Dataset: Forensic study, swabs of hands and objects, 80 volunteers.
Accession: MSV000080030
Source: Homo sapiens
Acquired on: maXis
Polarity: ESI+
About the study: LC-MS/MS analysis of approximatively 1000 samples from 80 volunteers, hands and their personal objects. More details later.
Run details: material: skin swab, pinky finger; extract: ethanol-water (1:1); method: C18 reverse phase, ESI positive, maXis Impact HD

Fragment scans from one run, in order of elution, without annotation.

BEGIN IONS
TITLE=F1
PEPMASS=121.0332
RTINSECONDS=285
79.0180 100
88.0209 44
91.0140 22
96.9918 34
97.0281 40
97.9948 35
99.9294 18
101.8877 26
102.0321 80
105.1152 40
110.1011 13
111.0373 84
116.9973 28
END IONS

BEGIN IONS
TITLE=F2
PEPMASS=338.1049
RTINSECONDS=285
82.0216 63
165.1282 49
174.0089 54
201.0728 49
218.1065 66
222.9982 84
232.9808 47
233.0756 18
235.0578 51
238.8799 47
243.0363 39
247.1068 35
257.2936 43
261.1278 22
272.8760 33
274.1187 17
276.0738 37
278.0956 46
279.0910 34
281.1338 34
299.1936 50
300.1193 36
301.0498 45
307.0673 28
311.9284 52
313.1901 43
318.2481 60
319.2028 52
324.2266 31
338.1042 100
END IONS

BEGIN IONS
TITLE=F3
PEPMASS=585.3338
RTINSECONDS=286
99.0465 33
123.1188 43
125.0283 28
157.0228 28
159.0620 31
187.0055 37
216.1215 84
216.1429 41
217.7896 29
218.1329 24
234.1718 26
242.1292 28
244.1316 21
245.0736 40
273.1092 19
313.2148 36
319.0004 52
319.1460 35
331.1826 26
357.1179 26
375.1617 25
384.1905 27
424.4333 35
442.4770 23
442.9580 32
463.1524 30
493.0403 45
502.8033 39
521.2859 24
523.3758 34
538.3203 21
543.0258 31
547.1472 26
561.1999 30
583.2298 43
585.3400 100
END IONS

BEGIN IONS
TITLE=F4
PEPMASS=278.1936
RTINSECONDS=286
84.9604 25
115.9975 32
117.0726 28
124.1075 27
133.0619 31
167.0317 35
171.1337 100
177.0138 27
189.0061 44
189.1182 40
190.0762 32
200.9771 37
205.1041 32
207.8233 22
210.1136 32
218.0390 7
219.0617 39
219.1323 19
219.9364 33
221.9901 13
227.0477 45
228.1003 32
233.1310 49
236.0952 39
237.0676 28
255.0919 9
259.1528 24
273.0797 31
278.1910 68
END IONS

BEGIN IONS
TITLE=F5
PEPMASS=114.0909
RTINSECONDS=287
90.9988 13
103.9163 3
114.0928 100
END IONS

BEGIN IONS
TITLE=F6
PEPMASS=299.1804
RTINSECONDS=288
85.0649 23
111.1172 28
143.9979 23
165.1590 21
168.9487 8
169.9734 21
175.1542 20
182.9179 19
189.2304 15
217.0627 17
239.2334 24
242.1015 21
257.1312 27
257.2436 43
266.9259 31
269.0998 25
275.2555 30
277.0591 20
278.1356 26
280.2314 35
286.0180 36
293.1250 23
295.1843 27
297.1651 16
299.1795 100
END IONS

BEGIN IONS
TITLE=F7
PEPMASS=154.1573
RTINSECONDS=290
113.1307 100
113.1464 74
114.1328 90
117.9584 81
121.0331 58
127.0010 35
127.1108 64
131.9727 88
132.0412 69
139.0134 51
154.1539 62
END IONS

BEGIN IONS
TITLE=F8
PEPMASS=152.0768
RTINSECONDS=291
93.0354 63
97.9949 63
102.0423 93
108.0376 66
120.0532 66
121.0310 74
124.0899 99
129.0659 95
129.9798 84
132.0664 93
134.0015 51
135.9646 55
138.0704 93
141.0658 100
147.0482 75
150.0355 15
150.0720 92
END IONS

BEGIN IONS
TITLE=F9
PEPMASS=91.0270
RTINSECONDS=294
79.0170 47
81.5202 48
88.0234 100
91.0274 28
END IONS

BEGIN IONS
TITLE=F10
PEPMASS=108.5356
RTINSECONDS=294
86.0027 51
87.0048 12
98.0186 100
104.0158 72
END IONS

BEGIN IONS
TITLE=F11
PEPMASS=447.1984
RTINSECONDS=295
99.0427 22
106.0224 21
111.0462 20
133.0629 100
134.0653 21
149.0536 18
195.0668 7
239.1324 15
269.1949 20
279.1312 21
297.1314 11
297.1554 18
304.2218 20
311.1257 21
320.1419 16
325.9801 8
330.0629 23
330.9989 15
332.0196 13
335.9431 28
335.9978 15
337.1210 21
352.1361 8
352.9274 11
359.0522 14
359.1728 25
373.2552 10
389.2224 19
408.2628 17
415.1561 18
426.2750 13
429.1969 26
430.1995 21
431.2474 19
435.6717 23
445.2924 7
END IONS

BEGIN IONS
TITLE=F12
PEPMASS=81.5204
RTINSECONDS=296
75.9334 32
79.0190 100
79.5171 99
END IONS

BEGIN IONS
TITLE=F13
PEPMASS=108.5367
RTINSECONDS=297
79.0197 34
95.0324 59
98.0165 100
98.9614 8
106.0376 67
END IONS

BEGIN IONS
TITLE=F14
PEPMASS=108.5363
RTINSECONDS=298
97.0291 29
97.5153 64
98.5131 100
98.5289 26
100.1694 21
END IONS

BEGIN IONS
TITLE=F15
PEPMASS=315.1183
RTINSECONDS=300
105.0347 45
109.0959 40
111.0732 24
133.0596 32
149.0606 100
150.0743 40
189.1127 28
199.0961 17
223.1021 23
223.9670 14
224.2378 15
224.2676 12
224.9498 49
232.0503 31
233.0780 25
247.9951 19
248.9006 8
253.1557 20
263.0943 31
268.2232 7
271.0304 24
271.1875 32
272.9877 42
274.1022 35
279.2173 43
283.9072 44
288.9232 30
313.1092 27
END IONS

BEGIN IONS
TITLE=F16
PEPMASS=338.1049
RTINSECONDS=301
159.0795 43
212.8454 37
253.1367 21
254.9205 30
266.2669 36
269.9744 61
277.2080 63
279.0048 64
279.1143 38
283.1239 78
293.0807 59
303.3064 50
304.1240 71
319.1460 46
326.0296 63
331.1996 72
336.1829 62
336.2193 63
338.1083 100
END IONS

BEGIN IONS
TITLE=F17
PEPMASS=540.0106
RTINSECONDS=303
123.1217 17
202.1087 24
247.7978 21
247.9387 15
286.1792 20
299.9747 25
304.0615 14
330.9644 19
339.2148 18
341.2351 15
344.9947 15
386.4615 18
404.4918 20
432.5104 17
437.3194 16
442.4601 15
451.4959 15
452.0072 18
470.2122 16
471.1955 16
480.2529 17
493.0842 22
496.2011 28
498.4872 100
499.4745 20
501.0084 17
507.4996 52
507.9790 18
508.0275 25
510.0151 19
511.5553 19
518.9465 15
518.9988 28
519.0162 28
531.1216 16
538.0112 19
END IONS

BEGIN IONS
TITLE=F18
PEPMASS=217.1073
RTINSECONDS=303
98.9910 44
171.0246 22
171.1286 35
189.1072 22
205.9418 12
215.0163 37
217.1049 100
END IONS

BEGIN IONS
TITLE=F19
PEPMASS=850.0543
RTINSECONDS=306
133.0711 45
227.9233 34
233.0750 37
257.9479 58
285.0271 43
287.9409 44
300.9087 68
359.0724 47
377.2902 35
382.8398 36
419.0692 42
421.0411 55
425.9993 40
444.0592 37
457.2549 36
463.0585 35
469.1613 34
470.1651 58
506.0941 42
506.1433 42
523.9492 37
525.5795 43
564.9880 35
581.2155 38
604.9993 50
634.7373 40
637.7559 39
675.9628 71
685.9329 37
695.5669 48
695.9706 42
728.7200 38
797.2126 36
807.9990 100
809.9988 41
850.0604 58
END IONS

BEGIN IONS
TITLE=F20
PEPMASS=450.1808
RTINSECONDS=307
133.0620 100
147.0674 40
178.1290 37
185.1156 48
192.0409 45
202.1031 46
234.0806 41
236.8931 29
239.0458 54
254.9205 31
267.0622 45
271.1188 37
279.1310 38
282.9901 45
293.0807 33
295.0818 29
297.1342 94
298.1374 36
300.1538 40
303.1160 40
306.2389 43
307.0779 58
316.1204 42
318.9152 36
319.1139 30
323.9189 46
328.2120 48
337.0947 55
339.2296 54
347.1544 65
359.2398 33
364.1622 62
389.0020 59
448.0433 33
448.1948 32
448.3126 60
END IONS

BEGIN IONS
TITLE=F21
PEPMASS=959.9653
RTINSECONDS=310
86.9786 29
158.9616 60
235.1309 35
247.1660 47
295.1089 40
305.9674 27
361.9310 42
434.8078 37
471.1910 27
477.4817 36
483.0798 56
507.9198 31
508.9283 37
523.0208 30
584.8868 28
623.0912 35
646.9752 37
679.0148 35
683.0820 35
685.2554 43
693.9890 41
705.8218 37
793.8309 31
802.2938 34
807.9964 30
825.9509 30
826.7739 27
830.8199 29
840.5546 44
847.2302 44
853.2469 31
856.3679 45
856.6588 35
895.4599 31
949.5460 31
959.9606 100
END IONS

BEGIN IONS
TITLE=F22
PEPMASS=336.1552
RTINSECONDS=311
94.9509 27
108.0313 42
123.1173 36
124.1088 62
136.0496 68
137.0537 44
138.0495 59
162.0619 54
168.8581 28
174.8753 27
186.0769 30
195.1357 33
202.0973 41
202.1228 56
229.0951 32
234.9541 21
236.1104 33
241.9497 23
255.9020 45
261.2627 27
266.1371 37
276.1993 38
293.2099 29
294.0717 36
294.1842 26
295.1738 20
296.0864 27
302.1061 41
302.1442 31
313.2041 27
314.8527 49
315.1773 40
321.3230 30
333.2260 43
336.1589 100
END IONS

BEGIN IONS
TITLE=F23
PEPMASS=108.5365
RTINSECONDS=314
97.0271 20
98.5120 100
106.0332 23
END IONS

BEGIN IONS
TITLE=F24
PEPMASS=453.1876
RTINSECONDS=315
115.0723 45
133.0619 40
140.0606 100
143.0239 33
143.0405 43
155.2022 40
167.0471 49
186.9158 41
193.1112 41
199.0737 44
262.1086 40
265.1555 37
276.1301 30
289.1464 35
304.9983 36
308.9654 36
313.2057 39
317.1003 30
327.9420 45
335.0637 33
339.2186 35
348.2443 43
353.0948 50
354.0667 49
366.3315 29
369.0608 39
374.9541 44
377.1125 52
381.1147 28
386.2506 34
400.0933 36
407.8685 35
413.2740 47
430.0708 31
435.3721 38
451.1921 36
END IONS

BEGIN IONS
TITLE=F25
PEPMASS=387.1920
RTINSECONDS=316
83.0473 45
101.0546 40
115.0829 27
129.0589 40
171.1025 27
175.0128 100
176.0114 36
183.9327 33
187.0380 29
223.1020 27
231.0868 44
232.0743 43
260.0687 31
270.9550 23
271.0695 33
273.8882 35
275.0606 32
277.2343 23
284.2722 25
303.1954 36
323.9115 29
331.1248 67
331.1519 33
332.1293 27
333.0808 27
333.1300 29
333.2114 21
337.0032 35
345.1903 38
347.1616 25
358.0649 41
360.1896 29
379.3235 32
381.9414 23
384.9075 31
387.1898 68
END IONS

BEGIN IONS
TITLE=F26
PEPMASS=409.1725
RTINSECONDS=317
121.9971 14
140.1428 27
159.0393 29
195.0635 20
217.0537 5
219.0821 11
235.9973 8
239.1194 16
250.0433 23
268.0961 3
279.0577 20
302.1924 6
313.2110 11
317.2522 15
323.2250 25
327.2114 23
331.1716 24
339.2110 15
340.2076 26
344.1938 23
344.9872 27
348.8415 22
349.2352 9
355.1332 23
355.8603 16
362.2147 15
368.2017 19
369.2018 23
369.4081 23
372.9353 21
374.2686 17
388.8801 18
407.0736 21
409.1758 100
END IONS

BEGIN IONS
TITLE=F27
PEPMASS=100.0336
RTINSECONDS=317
79.0179 100
88.0217 90
100.0335 89
END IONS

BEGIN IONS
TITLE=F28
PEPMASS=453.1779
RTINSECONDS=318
137.0560 81
179.0054 64
281.1269 88
301.1668 69
308.1199 53
310.7951 82
314.9301 81
322.0679 38
336.1424 61
337.1929 44
350.8529 57
350.9125 57
354.2233 54
358.9493 54
359.2394 100
366.2207 86
367.1381 44
367.2524 50
369.1138 57
377.2317 63
394.1428 63
394.1743 79
404.8825 95
405.0305 72
405.2025 81
408.7958 57
409.1818 43
411.9651 63
413.1522 56
413.2694 58
415.2843 53
415.7990 42
419.4266 78
425.2153 47
433.1925 46
437.9012 69
END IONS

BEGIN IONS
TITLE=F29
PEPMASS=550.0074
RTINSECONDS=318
140.1451 39
140.9936 49
213.1817 48
219.1732 43
221.1051 48
250.9241 38
265.1519 60
279.1041 43
286.0646 54
311.1772 36
328.9035 45
332.9645 42
340.9338 43
365.1487 68
389.0446 37
396.6528 49
438.1924 60
449.1922 45
454.1351 38
463.4899 41
474.8181 39
489.9635 37
518.9961 67
519.4850 52
526.9943 42
527.0085 50
527.5134 47
528.0333 73
528.5176 38
528.9839 50
531.4820 100
531.5221 36
538.4811 49
540.5035 54
540.9935 37
545.9475 47
END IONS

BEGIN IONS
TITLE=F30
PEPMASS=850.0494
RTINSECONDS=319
245.9454 23
247.1503 41
247.9291 26
248.9286 25
251.1730 34
288.9736 28
289.1662 29
293.1212 39
319.9381 39
327.0243 31
342.9998 26
358.8288 24
368.9916 35
370.0080 31
413.4149 24
441.0642 41
451.9561 44
501.0169 24
509.7131 23
514.7927 24
536.1772 37
563.9433 24
565.9703 37
583.9398 26
634.8915 25
655.9299 27
669.2544 30
672.6631 29
675.9772 32
689.0486 24
703.0989 28
707.7768 28
737.2383 34
808.0001 100
808.0724 36
818.0171 39
END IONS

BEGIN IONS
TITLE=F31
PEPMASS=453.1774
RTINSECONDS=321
124.9927 10
147.1180 27
178.0495 30
197.8918 23
258.9961 21
271.1090 10
275.1762 32
278.1620 15
282.2850 21
285.9373 15
314.2050 30
321.0916 13
323.9655 9
331.9537 29
332.1674 27
337.1422 32
337.2626 27
354.2240 30
365.6660 16
372.6555 21
381.0681 31
388.6727 25
397.0374 9
399.1673 20
413.1850 28
451.1160 23
451.2932 17
453.1741 100
END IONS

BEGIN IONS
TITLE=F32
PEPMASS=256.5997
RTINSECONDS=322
98.9762 30
102.9459 24
103.0205 25
107.0871 22
110.9789 26
133.0665 32
135.0787 36
136.0828 25
142.9787 29
144.9584 36
151.1429 28
158.9266 39
169.0531 38
170.0511 38
178.0601 39
181.1236 26
196.1451 24
199.0681 34
203.1812 25
214.8396 33
215.0261 25
225.0224 35
227.0837 29
228.1123 37
236.0777 23
236.1059 34
237.1073 39
237.2084 31
240.1875 20
244.0765 40
245.0892 86
245.1639 46
246.0985 41
249.1108 33
251.0642 34
254.0977 100
END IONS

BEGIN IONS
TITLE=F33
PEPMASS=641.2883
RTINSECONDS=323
119.0858 20
133.0894 41
174.1532 42
187.9146 40
233.0416 30
271.1351 38
277.0624 28
300.1113 39
313.0143 25
318.9579 23
322.2110 22
337.0947 29
338.2527 21
355.0847 33
383.2170 20
386.0904 35
434.1953 33
434.6788 43
435.2040 31
437.1924 100
438.1971 28
439.2116 20
453.1703 21
461.1524 39
464.8738 30
489.1768 23
537.9376 22
542.9749 20
551.1301 33
560.5361 25
580.0273 38
580.1948 21
583.1530 26
599.9636 20
619.9545 27
639.7451 23
END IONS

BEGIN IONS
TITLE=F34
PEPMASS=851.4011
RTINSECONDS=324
210.9068 26
227.9293 27
234.9574 24
248.9227 17
258.9674 18
273.9082 28
283.9743 31
291.9181 24
299.9267 23
321.0703 18
359.9486 19
361.9465 18
367.1387 20
378.8402 23
388.9825 23
423.1934 18
427.6791 38
437.1869 100
438.1956 19
498.2583 19
500.8531 19
518.7793 26
543.9529 20
565.9523 20
610.5911 22
660.6182 21
675.9640 25
712.7951 19
751.1819 21
769.9913 24
781.3020 19
782.4582 26
789.2344 19
807.9877 30
808.9633 19
809.0411 29
END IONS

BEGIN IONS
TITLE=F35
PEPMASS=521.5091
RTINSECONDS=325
95.0090 29
170.9702 40
206.9961 36
228.9118 33
232.0656 42
240.9122 49
244.9182 40
303.1717 32
310.2422 36
317.2031 29
321.9294 36
323.9800 35
343.2103 34
348.9943 40
359.2589 30
379.0067 29
379.2234 41
401.3948 33
406.8857 29
406.9980 32
419.0733 36
426.9971 34
437.2159 36
439.0218 27
451.4922 37
480.1314 33
481.1730 27
482.1765 38
498.4854 100
498.5183 42
498.9988 42
499.4750 46
499.5994 36
507.4896 30
507.9918 42
510.5043 34
END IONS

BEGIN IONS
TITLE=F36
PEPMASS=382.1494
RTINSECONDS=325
109.0296 28
123.0337 28
161.0060 36
183.2273 6
205.0160 15
213.0346 55
213.0749 30
214.0334 22
228.0615 5
235.1007 28
239.0921 16
279.9821 28
282.2117 15
300.0473 16
300.8743 20
308.0682 15
311.1848 19
313.2185 28
315.2133 31
319.1996 23
331.2046 22
331.2336 21
335.0615 24
335.1526 35
336.1649 19
337.9240 13
349.1874 13
357.9752 24
359.2401 20
361.0887 20
363.1389 23
377.2324 20
382.1455 100
END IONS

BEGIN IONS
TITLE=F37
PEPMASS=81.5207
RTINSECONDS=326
79.0177 100
END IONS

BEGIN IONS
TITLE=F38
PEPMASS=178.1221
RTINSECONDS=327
91.0483 16
97.9890 32
140.9892 23
178.1248 100
END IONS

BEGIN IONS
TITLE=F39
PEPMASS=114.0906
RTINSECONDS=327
97.0272 33
114.0921 100
END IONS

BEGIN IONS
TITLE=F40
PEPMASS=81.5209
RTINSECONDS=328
79.0176 100
END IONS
